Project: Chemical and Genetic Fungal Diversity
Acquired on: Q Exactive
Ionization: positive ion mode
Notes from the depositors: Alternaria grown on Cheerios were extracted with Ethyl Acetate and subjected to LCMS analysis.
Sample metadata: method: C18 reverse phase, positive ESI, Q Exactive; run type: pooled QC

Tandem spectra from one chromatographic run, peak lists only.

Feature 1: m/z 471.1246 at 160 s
81.0697	3
86.0964	2
137.0598	6
146.0598	12
163.0729	3
197.0803	23
201.0426	3
203.0671	43
204.0707	3
235.0267	6
247.0569	26
253.0376	100
269.0103	4
271.0482	77
275.0515	5
276.0526	7
339.1553	11
431.0999	43

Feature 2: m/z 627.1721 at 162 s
235.0261	8
253.0377	100
254.0420	5
271.0482	78
272.0511	5
276.0533	6
431.1006	43
432.1020	5

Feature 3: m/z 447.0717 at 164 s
70.9577	5
72.9369	3
110.0710	3
142.9787	4
156.0764	3
160.9891	3
168.9941	8
195.0282	3
197.0803	6
199.0048	3
217.0148	3
250.9987	6
253.0378	3
269.0099	100
270.0130	8
271.0474	3
286.0123	3
287.0203	32
288.0233	3
292.0256	8
377.0667	18
447.0722	67

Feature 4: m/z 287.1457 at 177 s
113.0594	13
151.0722	22
163.0722	100
164.0767	3
165.0879	6
177.0881	2
181.0827	31
195.0980	11
195.1127	8
213.0539	4
223.1071	3
225.1088	15
243.0647	4

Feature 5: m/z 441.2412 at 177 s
116.1067	4
136.0614	8
139.0725	5
141.0877	3
151.0723	31
153.0879	69
163.0726	4
164.0814	9
165.0878	85
177.0876	5
181.0828	12
183.0985	49
195.0984	100
196.1019	4
207.0982	3
215.1241	5
225.1084	3
227.1244	19
239.1243	4
298.1279	7
345.1629	19
409.2145	4

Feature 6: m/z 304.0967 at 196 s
113.0594	14
197.0479	2
205.0467	4
206.0542	4
219.0646	5
222.0420	3
240.0534	15
243.0644	3
245.0439	2
258.0642	100
259.0675	6
260.0892	3
261.0741	2
263.0697	2
276.0746	25
281.0801	10
287.0543	5

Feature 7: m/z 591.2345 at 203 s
188.0225	6
206.0337	2
217.0798	5
249.1065	3
259.0570	41
260.0613	2
261.1076	2
263.1225	3
293.1325	100
294.1357	5
325.1583	12
355.1688	20
406.1536	5
478.1380	5

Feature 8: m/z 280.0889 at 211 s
139.0862	5
149.0706	4
161.0956	3
175.0748	6
185.0591	3
187.0748	9
189.0905	10
199.0748	5
215.0697	16
216.0730	4
217.0853	100
218.0886	25
219.0644	4
233.0801	23
234.0835	5
234.1595	3
235.0960	8
243.0644	30
244.0678	8
261.0750	73
262.0783	21
280.0888	24

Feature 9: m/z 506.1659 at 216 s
84.0806	8
125.0594	4
139.0747	8
151.0723	11
167.0698	5
168.1014	16
183.1010	22
184.0962	100
185.0998	6
219.0642	4
255.0641	4
261.0750	10
267.1696	49
268.1729	10
273.0750	20
274.0785	5
295.1642	45
296.1675	10
305.0643	5
313.1747	5
323.1591	9
341.1697	4

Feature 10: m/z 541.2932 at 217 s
151.0723	49
163.0722	34
165.0879	88
166.0925	2
177.0878	40
195.0984	100
196.1017	3
197.1138	3
207.0984	42
209.1139	4
227.1244	10
239.1245	32
241.1400	3
253.1393	2
271.1506	7
283.1505	21
289.1608	4
301.1608	7
315.1764	6
333.1853	2

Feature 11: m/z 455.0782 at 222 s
257.0891	2
259.0752	4
287.0695	100
288.0743	17
303.0643	2
305.0797	2
307.0591	4
315.0644	74
316.0711	43
317.0761	5
333.0748	10
437.0672	3
455.0803	2

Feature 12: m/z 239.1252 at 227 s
55.0298	3
105.0696	2
111.0438	2
137.0594	2
139.0387	3
142.0494	3
153.0906	4
163.0722	100
164.0768	3
175.1111	2
177.0879	12
180.1014	3
181.0854	2
194.1169	2
196.1328	3
197.0803	5
198.1120	34
207.0645	3
209.1139	6
221.0802	9
239.1250	2
